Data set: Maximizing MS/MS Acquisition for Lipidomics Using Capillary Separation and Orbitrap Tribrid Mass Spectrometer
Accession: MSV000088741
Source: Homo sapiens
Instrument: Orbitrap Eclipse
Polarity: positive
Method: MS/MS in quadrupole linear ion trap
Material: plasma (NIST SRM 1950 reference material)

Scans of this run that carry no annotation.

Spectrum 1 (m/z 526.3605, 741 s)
strong (>30%): 102.0310 112.0670 119.1100 184.0850 189.1051 202.0990 284.2921 287.1440 334.7770 375.7920 456.2810 463.1010 476.2310
medium (5-30%): 84.0390 85.0600 87.0811 100.9580 123.0180 141.8270 145.1430 183.1981 210.0570 239.2030 284.7000 285.1760 302.2430 325.7320 327.0941 347.3870 426.3220 434.7870 451.1800 473.2200 480.2330 507.1691 508.2371

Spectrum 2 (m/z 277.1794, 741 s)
strong (>30%): 59.9061 222.1260 236.0590
medium (5-30%): 57.0570 57.9790 81.0460 85.0131 105.0810 109.0070 123.0600 131.1130 133.0910 134.0350 135.9000 137.0190 137.9051 151.0391 158.9060 160.1290 162.1550 164.9241 165.9970 172.1071 180.1131 193.9141 202.1410 204.1671 218.1461 219.0040 220.9260 221.2661 232.2381 250.0781 260.1891
weak (<5%): 108.0160 156.8920

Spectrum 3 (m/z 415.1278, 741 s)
strong (>30%): 118.9660 133.1470 135.1501
medium (5-30%): 129.1430
weak (<5%): 147.0361 151.0571

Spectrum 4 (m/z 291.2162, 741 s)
strong (>30%): 56.9331 105.0820 121.0831
medium (5-30%): 59.0170 71.0700 83.9940 84.9410 89.0390 95.0300 107.0100 109.1050 118.9780 123.1320 133.0620 135.1710 137.0641 139.0520 149.0010 157.0600 161.0201 164.9741 171.1451 173.0840 175.0621 179.1220 185.1650 196.9390 213.1100 217.2101 243.1941 245.1981 255.0250 263.1081 273.2461
weak (<5%): 111.0601 147.0491

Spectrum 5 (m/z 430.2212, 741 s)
strong (>30%): 119.0871 133.0860 216.1221
medium (5-30%): 72.9670 91.0220 99.0561 120.1590 123.1391 134.0430 135.0500 148.9850 159.0570 279.1810 358.9920 359.9830
weak (<5%): 69.0560 74.0280 80.9240 107.1291 115.1060 126.8600 145.1571 149.8351 166.9260 168.0551 173.0400 175.9440 204.2020 224.9990 261.0960 298.1560 341.0341 341.8360 360.4080 377.1941 395.1480

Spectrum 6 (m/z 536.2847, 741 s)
strong (>30%): 121.9950 123.0340 299.0200 300.0210 416.0561
medium (5-30%): 73.0251 90.9340 104.1120 119.0800 131.0480 148.9781 150.0090 167.0260 223.1081 239.0100 240.1600 281.1220 282.1390 285.1660 344.7850 345.9990 358.9521 359.8770 415.0840 504.1360 519.3521
weak (<5%): 147.0530 168.1470 184.0931 221.1840 223.9041 284.0800 298.1131 345.1870 477.0220 518.9960

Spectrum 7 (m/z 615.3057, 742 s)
strong (>30%): 119.1140 201.0940 615.3070
medium (5-30%): 123.0320 135.1371 220.9991 343.2940 415.1831 483.4341 501.3181 555.2450 597.3660
weak (<5%): 93.0200 129.0060 181.9221 249.2911 255.2690 295.1090 301.0781 313.3441 314.9501 329.1430 357.1700 359.8840 381.3190 401.2021 468.9650 471.1660 473.1050 475.3010 481.1831 507.3910 507.8750 552.5460 562.3100 569.1420

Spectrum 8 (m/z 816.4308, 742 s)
strong (>30%): 119.0630
medium (5-30%): 81.1060 111.0080 133.0221 135.1300 250.9431 255.1130 262.9860 366.8860 369.3380 395.7400 397.2760 415.0381 421.4431 437.1090 460.3930 462.1480 475.2070 475.9550 562.4530 563.0790 585.8460 682.3140
weak (<5%): 136.0820 136.9290 151.0700 184.0800 238.0471 238.8920 372.4500 468.3400 470.3600 554.5590 570.3960 655.3160 738.0181

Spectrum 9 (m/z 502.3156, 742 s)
strong (>30%): 88.0871 90.0461 119.0500
medium (5-30%): 120.0580 135.0161
weak (<5%): 72.0101 74.0170 133.0820 174.0811 299.1830 300.0380 416.0681 417.2920 487.1920

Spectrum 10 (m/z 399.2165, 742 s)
strong (>30%): 119.1250
medium (5-30%): 70.9430 147.0250 199.0300 213.0970 249.2021
weak (<5%): 71.9690 83.0511 100.9390 121.0770 123.0460 124.1180 129.0640 133.0691 136.0391 143.1470 164.9781 183.1680 200.1060 202.0740 214.1201 221.1951 246.9361 256.0400 258.8470 300.1120 329.3130 352.0800 365.2690

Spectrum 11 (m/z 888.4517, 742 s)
strong (>30%): 118.9300
medium (5-30%): 81.0000 84.0470 107.9750 132.9460 135.1170 166.1160 177.0770 218.9621 279.1400 317.9280 323.0020 355.1930 364.9501 389.2090 415.3790 431.9761 437.2050 437.7860 454.4050 457.2800 462.1340 472.9970 473.8960 524.7701 531.8540 567.3660 602.3270 664.3561 675.1360 678.8100 697.3910 766.0231 772.0070 794.3950 820.5180

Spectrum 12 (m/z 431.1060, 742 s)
strong (>30%): 147.1001 281.1550 415.2401
medium (5-30%): 82.8790 86.0870 92.1030 93.0580 118.0460 151.0641 157.1561 173.1600 199.1290 263.1331
weak (<5%): 62.0030 89.0000 99.9890 101.0510 104.0470 129.9931 145.1301 161.0961 171.1460 175.0961 177.0650 181.1410 207.0891 217.0970 277.1180 295.1201 397.1690

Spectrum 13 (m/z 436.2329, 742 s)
strong (>30%): 119.1021 120.0411 120.9980 135.0840 136.0000
medium (5-30%): 69.0281 83.0720 84.9221 107.0930 108.1070 112.9261 122.0440 123.0571 124.9670 128.9440 137.0041 138.0610 141.1681 149.0830 182.1181 189.1370 195.8111 210.2390 223.8820 250.1310 265.0310 267.0091 285.0461 286.3570 317.1840 354.7100 419.0140 419.3750
weak (<5%): 86.9010 111.0661 338.3040

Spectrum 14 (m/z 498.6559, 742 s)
strong (>30%): 84.0520 89.1000 102.0791 123.0491 202.0851 216.1691 283.2340 284.9900 291.2421 391.6830 426.5041
medium (5-30%): 81.0870 95.0361 100.1111 133.0421 145.1051 165.9890 170.0330 184.1181 250.1590 257.2691 259.9951 282.3040 284.0630 285.3350 286.2151 334.7780 357.1370 357.9810 368.2660 371.1830 377.9810 398.1960 436.3621 445.2070 485.0341

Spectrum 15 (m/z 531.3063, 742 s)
strong (>30%): 100.0340 116.0390 117.1210 119.0881
medium (5-30%): 101.0740 113.9901 120.0310 122.9280 133.0420 192.9930 341.3130 369.3321 370.1530 495.3090 513.0660
weak (<5%): 73.9790 84.0610 96.9990 102.0090 109.0381 114.9731 121.0581 126.9970 146.9140 174.9831 201.9731 241.0941 245.0880 325.7650 363.2060 364.8690 396.3790 406.7010 460.3631 467.2961 513.4200

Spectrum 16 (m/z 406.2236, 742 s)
strong (>30%): 85.0670 91.0040 95.0321 102.0331 115.0050 121.0590 123.0971 135.0110 140.9860 143.0641 152.0530 154.9771 165.1930 171.0981 177.1220 178.9740 202.2550 210.1080 212.8510 223.0070 223.9321 226.9261 241.1431 250.9631 284.7041 299.1911 299.6920 316.1100 344.2470 364.1210 371.2390 388.0891
medium (5-30%): 56.9240 81.0040 88.0241 362.1430

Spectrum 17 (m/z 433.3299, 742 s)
strong (>30%): 119.1401 120.0981 135.0520
medium (5-30%): 121.0721 136.0450 137.0480
weak (<5%): 69.0480 111.1110 129.0621 130.1150 147.0620 282.0830 283.1421 417.2860

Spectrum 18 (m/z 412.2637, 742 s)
strong (>30%): 56.9110 58.9260 59.9320 71.0521 80.9180 84.9880 87.0420 100.9850 119.0920 121.1200 123.0120 133.0831 134.0761 144.9840 175.0200 184.1151 191.0850 202.1300 209.0830 306.3140
medium (5-30%): 99.1080 103.0940 107.1391 108.9820 148.9821 159.0230 196.9130 210.1861 224.9121 234.2970 244.1551 313.2520 328.1431 368.1670 377.1161 393.9951

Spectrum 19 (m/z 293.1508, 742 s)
strong (>30%): 101.0900 123.0510
medium (5-30%): 56.9010 57.9650 67.0481 69.1021 70.9850 81.0900 85.0241 95.1141 106.9540 109.1160 113.0731 119.1280 121.0010 132.9791 135.0330 137.1040 145.0090 148.9350 151.0521 152.9851 163.1080 164.9310 177.1420 180.8590 193.2440 197.0851 202.1620 209.0121 219.0650 237.0531 257.1991 265.1590 275.1031
weak (<5%): 61.9530

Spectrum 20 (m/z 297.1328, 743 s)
strong (>30%): 133.0690 134.0880
medium (5-30%): 54.8970 69.0291 227.9701
weak (<5%): 55.9021 57.0160 69.9330 70.9230 72.9710 81.0610 83.0321 84.0991 84.9711 95.0000 99.0640 110.9451 123.1380 123.9620 151.8960 220.0640 227.0540 238.2461 280.1251 281.9960 284.1620

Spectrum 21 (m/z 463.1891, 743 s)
strong (>30%): 359.0250 360.0070 430.1411
medium (5-30%): 72.9390 119.0670 149.0201 165.0250 166.9750 298.8750 329.0261 341.0221 341.6821 342.0780 407.0581 445.0081 446.0880
weak (<5%): 73.9671 91.9330 120.0540 133.1320 135.0300 140.9800 149.9970 195.0300 223.1480 225.1611 225.8520 226.1741 229.2450 279.0481 285.0431 343.1320 347.2040 365.3391 419.1130 431.0651

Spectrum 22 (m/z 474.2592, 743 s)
strong (>30%): 58.9400 119.0990
medium (5-30%): 133.1110
weak (<5%): 58.0090 73.9340 81.0670 88.0740 98.9930 102.0811 120.0790 123.1420 135.0960 189.0610 195.0490 201.1270 202.1610 259.1940 284.3271 333.1360 337.0691 367.0990 399.0110 402.1901 403.1341 413.3420

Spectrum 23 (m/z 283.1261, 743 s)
strong (>30%): 88.1151 142.0231
medium (5-30%): 54.9580 119.0600
weak (<5%): 135.1260

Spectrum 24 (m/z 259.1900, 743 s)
strong (>30%): 57.0190 111.0920 128.9570 133.0930 158.9580 198.9731 214.9860 217.0770 241.1520
medium (5-30%): 71.0210 80.9400 85.1121 91.0170 92.9700 95.0310 101.0990 107.0980 109.0800 120.9711 123.1370 134.9461 145.0740 147.0330 157.0201 173.0010 175.1080 177.1010 189.0050 197.1261 201.1080 202.9931 212.9171 218.0531 231.0900 242.1671 244.0960

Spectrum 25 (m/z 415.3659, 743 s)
strong (>30%): 118.9390 133.1600 135.1550
medium (5-30%): 129.1360
weak (<5%): 107.9100 147.0461 151.0730

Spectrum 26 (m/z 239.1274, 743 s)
strong (>30%): 221.1220 239.1301
medium (5-30%): 54.9621 56.9290 58.9340 66.9680 68.9770 71.0920 73.0810 83.0150 85.0040 89.0020 91.0831 93.0600 95.0160 97.0811 105.0011 109.0450 119.1040 121.1330 123.0701 164.9551 179.1501 183.0880 193.1130 197.1131 203.1930 211.1130
weak (<5%): 99.0361 134.9731 136.8620 141.1170 151.0150 161.0320 163.0731 169.1320

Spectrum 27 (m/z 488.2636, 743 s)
strong (>30%): 74.0031 119.0360 120.0571
medium (5-30%): 74.9921 76.0211 102.0670 133.0231 135.0070 136.0370 415.9951
weak (<5%): 57.9300 68.9680 99.0370 121.0540 123.1050 128.9300 137.0640 281.1021 282.1110 417.1750

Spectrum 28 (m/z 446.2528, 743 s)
strong (>30%): 133.0611
medium (5-30%): 119.0451 129.0470 135.0161 148.9930 150.9970 279.0320 297.1581
weak (<5%): 68.9941 111.1290 120.0431 146.9691

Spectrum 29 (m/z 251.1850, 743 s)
strong (>30%): 56.9450 58.9471 59.9830 150.0450 196.0880 235.2720
medium (5-30%): 58.0621 86.9711 96.0870 100.0291 100.9160 104.8590 107.0811 108.0411 119.1440 120.9800 122.9130 124.1441 133.9890 135.1740 149.0210 151.0371 153.8111 162.9710 172.0431 191.1720 192.0031 208.2280 209.1340 210.1490 216.2090 217.0411 223.9151 229.0701 234.0440 237.0831

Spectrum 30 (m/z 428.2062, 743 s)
strong (>30%): 203.1221 204.1080
medium (5-30%): 57.0160 72.0601 119.1001 121.0990 122.0370 133.0070 139.1181 140.1550 185.1230 186.1301
weak (<5%): 68.9800 81.0251 84.0660 88.0671 95.0920 97.0510 111.0910 133.9540 148.9150 157.0351 166.9201 410.0230
